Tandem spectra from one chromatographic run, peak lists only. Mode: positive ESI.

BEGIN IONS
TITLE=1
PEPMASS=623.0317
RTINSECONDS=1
623.032 100
540.006 94
477.990 32
558.016 28
475.993 19
393.970 17
455.987 15
415.973 13
413.976 12
541.009 11
END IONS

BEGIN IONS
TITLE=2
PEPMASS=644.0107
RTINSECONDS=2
644.010 100
602.024 29
603.028 11
562.002 8
520.005 6
248.978 5
208.972 5
550.957 5
END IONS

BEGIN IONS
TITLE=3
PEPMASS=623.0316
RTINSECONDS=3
623.033 100
540.006 92
477.990 38
558.018 32
393.972 20
455.988 20
475.993 19
413.978 13
415.974 13
331.954 11
END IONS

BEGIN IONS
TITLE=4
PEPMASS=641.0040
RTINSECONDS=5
602.025 100
641.003 36
540.024 18
603.015 14
622.974 9
END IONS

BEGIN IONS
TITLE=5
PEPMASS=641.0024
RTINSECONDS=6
602.024 100
603.020 22
582.015 11
638.264 10
603.070 10
517.821 9
220.017 7
637.959 7
END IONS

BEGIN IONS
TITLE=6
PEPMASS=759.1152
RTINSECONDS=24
622.027 100
121.066 15
623.037 13
644.008 11
140.081 9
695.971 8
675.971 5
390.151 4
283.094 4
376.071 4
END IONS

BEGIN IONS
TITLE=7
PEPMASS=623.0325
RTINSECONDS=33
623.033 100
540.006 97
477.989 34
558.017 33
475.994 20
393.970 19
455.989 17
413.978 12
415.971 12
541.008 10
END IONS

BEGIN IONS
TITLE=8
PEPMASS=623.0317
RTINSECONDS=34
540.006 100
623.032 98
477.990 38
558.017 31
475.993 20
393.971 19
455.988 18
413.977 14
415.972 13
331.953 12
END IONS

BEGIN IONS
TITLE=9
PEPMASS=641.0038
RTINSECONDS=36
602.021 100
603.027 21
390.994 15
640.998 15
END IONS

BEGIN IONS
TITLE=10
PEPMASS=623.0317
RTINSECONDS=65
623.032 100
540.006 91
477.990 33
558.015 30
393.970 18
455.987 16
475.993 16
413.977 12
415.972 12
331.953 10
END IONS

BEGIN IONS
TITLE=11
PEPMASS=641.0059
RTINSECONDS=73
602.021 100
603.015 26
227.989 24
511.077 18
340.970 17
356.960 17
END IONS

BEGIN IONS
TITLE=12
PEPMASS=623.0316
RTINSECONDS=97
623.031 100
540.007 90
477.989 32
558.017 30
475.994 21
393.970 19
455.988 16
415.973 13
413.977 13
541.008 10
END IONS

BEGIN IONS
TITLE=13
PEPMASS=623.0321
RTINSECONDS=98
623.032 100
540.006 98
477.990 37
558.015 30
393.970 20
455.987 19
475.993 19
413.977 14
415.971 13
331.953 11
END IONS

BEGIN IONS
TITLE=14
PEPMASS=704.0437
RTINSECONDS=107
644.011 100
602.026 12
645.021 10
685.971 7
353.029 5
489.996 5
END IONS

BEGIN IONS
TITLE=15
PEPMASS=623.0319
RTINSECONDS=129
540.007 100
623.033 99
477.990 35
558.018 34
475.994 23
455.987 21
393.971 20
415.973 13
541.010 12
413.977 12
END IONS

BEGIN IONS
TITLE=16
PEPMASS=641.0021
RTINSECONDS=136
602.019 100
603.014 25
582.016 16
441.034 15
END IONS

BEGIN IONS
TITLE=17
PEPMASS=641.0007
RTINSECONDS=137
602.020 100
603.024 12
237.016 11
518.005 11
582.019 11
END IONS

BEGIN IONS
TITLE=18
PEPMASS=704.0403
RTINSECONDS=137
644.010 100
602.024 12
645.004 7
622.030 5
END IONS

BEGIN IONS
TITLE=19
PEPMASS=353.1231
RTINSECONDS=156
159.081 100
131.086 29
160.083 23
144.058 20
145.063 14
169.072 13
242.091 10
147.077 9
243.096 7
141.071 7
END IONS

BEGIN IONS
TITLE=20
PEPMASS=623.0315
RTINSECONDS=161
623.032 100
540.006 94
477.989 38
558.017 34
475.994 22
393.970 21
455.987 17
413.976 14
415.973 13
331.953 12
END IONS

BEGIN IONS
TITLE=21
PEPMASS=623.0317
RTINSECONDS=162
623.031 100
540.005 98
477.988 38
558.015 35
475.994 21
393.971 20
455.986 19
413.977 15
415.971 14
541.009 12
END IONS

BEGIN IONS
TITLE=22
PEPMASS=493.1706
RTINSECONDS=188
107.048 100
281.116 90
133.064 85
263.107 72
299.127 67
235.114 19
253.125 18
282.120 17
193.088 16
245.100 13
END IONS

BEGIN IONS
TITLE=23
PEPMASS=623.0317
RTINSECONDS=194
623.032 100
540.006 95
477.988 32
558.017 30
475.992 18
393.971 18
455.988 17
415.972 12
413.977 11
541.007 11
END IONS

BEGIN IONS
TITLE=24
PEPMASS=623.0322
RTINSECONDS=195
623.032 100
540.006 99
477.990 36
558.017 31
475.994 20
393.971 18
455.986 18
413.977 14
541.010 12
415.972 12
END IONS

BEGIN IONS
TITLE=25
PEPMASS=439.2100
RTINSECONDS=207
149.096 100
150.100 18
439.213 14
245.152 13
137.097 8
227.140 7
201.126 7
246.157 6
139.045 5
320.131 5
END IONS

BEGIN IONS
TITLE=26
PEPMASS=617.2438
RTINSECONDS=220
519.276 100
217.122 85
540.007 60
520.276 56
187.112 43
477.988 40
217.195 40
617.237 36
199.111 33
501.262 32
END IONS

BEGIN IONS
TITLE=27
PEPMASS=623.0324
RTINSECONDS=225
623.032 100
540.006 93
477.989 36
558.016 31
475.992 21
393.971 19
455.988 18
415.973 14
413.977 12
541.008 11
END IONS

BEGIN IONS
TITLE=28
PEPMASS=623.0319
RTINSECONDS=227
540.006 100
623.032 98
477.989 38
558.017 32
393.971 20
475.993 20
455.987 18
413.976 13
415.972 13
331.954 11
END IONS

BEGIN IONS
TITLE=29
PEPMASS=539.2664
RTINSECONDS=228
203.106 100
221.117 82
189.165 23
217.123 17
243.139 14
148.002 13
204.112 11
235.133 11
201.093 9
287.130 8
END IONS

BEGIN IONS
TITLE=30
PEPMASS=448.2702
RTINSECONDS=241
217.158 100
335.236 72
353.249 66
199.148 61
158.082 44
336.237 41
197.133 31
371.255 30
175.111 29
200.152 29
END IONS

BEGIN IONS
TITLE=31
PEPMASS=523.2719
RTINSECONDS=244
221.117 100
203.106 33
191.180 18
205.121 17
222.120 13
407.294 10
149.059 10
217.122 10
235.133 7
135.117 5
END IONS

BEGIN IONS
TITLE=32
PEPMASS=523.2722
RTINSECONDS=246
221.117 100
203.107 21
191.180 17
205.121 16
407.297 11
149.059 9
222.120 9
107.085 7
345.219 7
301.186 7
END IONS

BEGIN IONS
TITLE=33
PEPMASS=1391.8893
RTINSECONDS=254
464.300 100
927.590 96
928.594 54
465.303 29
446.290 19
929.597 19
447.292 6
466.306 5
930.602 5
END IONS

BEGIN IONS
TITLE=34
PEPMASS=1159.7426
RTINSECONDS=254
464.300 100
927.593 34
446.289 30
465.303 27
928.596 17
447.292 9
929.597 6
466.305 5
428.280 4
END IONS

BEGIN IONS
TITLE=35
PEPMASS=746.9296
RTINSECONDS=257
480.277 100
498.288 28
481.281 28
126.022 10
462.266 9
499.292 8
482.278 8
355.262 8
337.252 6
463.269 3
END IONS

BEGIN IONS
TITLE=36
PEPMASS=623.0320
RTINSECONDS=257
623.031 100
540.005 91
477.990 31
558.016 28
475.993 18
393.969 16
455.987 14
413.975 12
415.973 11
541.007 10
END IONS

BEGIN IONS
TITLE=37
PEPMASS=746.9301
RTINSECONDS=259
480.277 100
481.281 30
498.289 26
126.022 14
462.265 11
355.263 9
499.290 9
482.278 8
337.253 7
463.270 3
END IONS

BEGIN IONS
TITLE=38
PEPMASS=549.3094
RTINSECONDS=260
415.320 100
397.310 50
253.195 33
416.324 27
433.331 26
281.226 15
398.313 11
379.300 11
213.163 10
255.211 7
END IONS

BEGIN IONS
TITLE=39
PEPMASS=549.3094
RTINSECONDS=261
415.320 100
397.309 39
416.323 21
253.194 20
398.312 13
433.331 13
379.299 10
255.208 8
159.115 8
281.226 8
END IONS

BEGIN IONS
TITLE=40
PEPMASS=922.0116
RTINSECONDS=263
922.008 100
470.252 11
430.261 3
486.278 3
432.310 2
471.263 2
789.982 2
444.311 2
472.297 2
428.292 1
END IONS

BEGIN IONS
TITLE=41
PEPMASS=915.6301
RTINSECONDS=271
412.284 100
430.295 48
414.299 40
413.288 25
337.252 23
448.305 13
431.299 12
466.315 10
415.302 8
432.309 8
END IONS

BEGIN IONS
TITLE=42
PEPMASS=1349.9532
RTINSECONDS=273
899.634 100
414.299 62
900.637 58
432.310 54
450.320 42
901.640 19
415.303 18
433.314 15
451.324 12
902.643 4
END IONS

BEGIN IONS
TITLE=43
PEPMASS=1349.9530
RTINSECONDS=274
414.299 100
432.310 66
450.321 36
415.304 26
433.314 18
899.633 16
900.637 11
451.321 11
416.309 7
901.648 4
END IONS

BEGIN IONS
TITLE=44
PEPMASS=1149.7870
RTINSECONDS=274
464.285 100
414.301 91
482.291 80
432.308 43
450.316 31
500.306 26
899.637 24
465.288 22
466.289 20
483.296 18
END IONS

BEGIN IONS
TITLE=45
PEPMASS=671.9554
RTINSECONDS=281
430.294 100
448.305 47
431.298 30
355.262 22
337.252 22
412.284 17
449.309 14
356.266 6
338.255 6
413.287 5
END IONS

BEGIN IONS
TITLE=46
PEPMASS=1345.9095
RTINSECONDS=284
448.305 100
895.602 43
430.294 38
449.308 33
896.606 32
431.298 12
897.609 11
450.311 6
END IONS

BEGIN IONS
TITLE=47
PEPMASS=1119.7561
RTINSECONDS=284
448.306 100
430.294 35
895.602 30
449.308 27
896.606 17
431.299 10
450.312 6
897.610 5
470.286 3
END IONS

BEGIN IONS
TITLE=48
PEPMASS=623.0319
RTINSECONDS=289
623.031 100
540.005 88
477.989 33
558.016 27
475.993 20
393.969 18
455.986 17
413.977 12
541.009 12
415.972 11
END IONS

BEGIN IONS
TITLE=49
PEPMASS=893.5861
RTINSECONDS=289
412.285 100
430.294 89
446.291 38
337.255 38
448.304 33
414.299 28
413.288 23
355.263 13
431.296 13
447.295 10
END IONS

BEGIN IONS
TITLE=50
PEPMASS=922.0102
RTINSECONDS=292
922.011 100
470.286 39
471.291 28
476.336 21
472.301 15
477.341 10
458.326 8
473.315 7
412.280 3
677.976 2
END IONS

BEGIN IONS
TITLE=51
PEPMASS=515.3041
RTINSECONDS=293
381.315 100
399.325 64
461.270 23
382.315 23
400.330 20
255.209 20
363.303 19
147.116 18
161.133 17
159.117 17
END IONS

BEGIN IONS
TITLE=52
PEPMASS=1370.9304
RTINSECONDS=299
472.303 100
473.306 27
921.616 10
922.619 6
432.310 5
474.310 4
450.321 4
414.300 4
END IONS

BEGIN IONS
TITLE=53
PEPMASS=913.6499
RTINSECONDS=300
414.301 100
428.315 63
446.326 41
432.312 41
415.306 26
472.306 14
430.296 14
339.266 12
450.318 12
429.320 11
END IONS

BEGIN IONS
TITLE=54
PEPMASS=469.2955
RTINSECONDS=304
414.300 100
454.288 37
339.268 32
397.271 31
415.305 25
321.257 20
395.257 16
396.255 10
215.178 10
158.084 10
END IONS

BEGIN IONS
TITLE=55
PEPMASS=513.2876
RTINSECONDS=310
255.211 100
256.214 18
415.322 11
161.133 6
416.322 3
147.115 3
END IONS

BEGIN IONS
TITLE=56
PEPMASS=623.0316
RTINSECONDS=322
623.032 100
540.005 93
477.989 34
558.016 28
475.994 22
455.988 17
393.969 16
413.978 14
541.006 13
415.973 11
END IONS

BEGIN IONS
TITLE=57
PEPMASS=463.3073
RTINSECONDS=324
289.216 100
253.194 71
271.204 43
341.282 33
290.217 25
323.272 23
147.118 21
106.048 18
254.197 16
187.146 14
END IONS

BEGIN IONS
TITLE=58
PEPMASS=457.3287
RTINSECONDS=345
457.329 100
454.297 15
455.301 10
225.162 7
175.148 6
211.146 6
146.075 6
222.156 5
231.175 5
355.246 5
END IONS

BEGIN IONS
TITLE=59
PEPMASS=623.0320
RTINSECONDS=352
540.006 100
623.032 99
558.016 36
477.988 35
393.970 21
475.994 21
455.986 19
413.976 15
415.971 13
331.954 12
END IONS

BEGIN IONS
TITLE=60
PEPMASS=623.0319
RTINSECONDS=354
623.031 100
540.006 98
477.989 40
558.017 34
475.994 22
393.970 21
455.986 20
413.975 14
415.971 14
541.009 13
END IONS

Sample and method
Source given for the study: Chordata
Mass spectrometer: maXis
This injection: method: C18 reverse phase, ESI positive, maXis Impact HD; material: feces (bile acid extract); animal group: mammal; extract: methanol (100%); health: no disease reported
Study: TEST Bile Acids
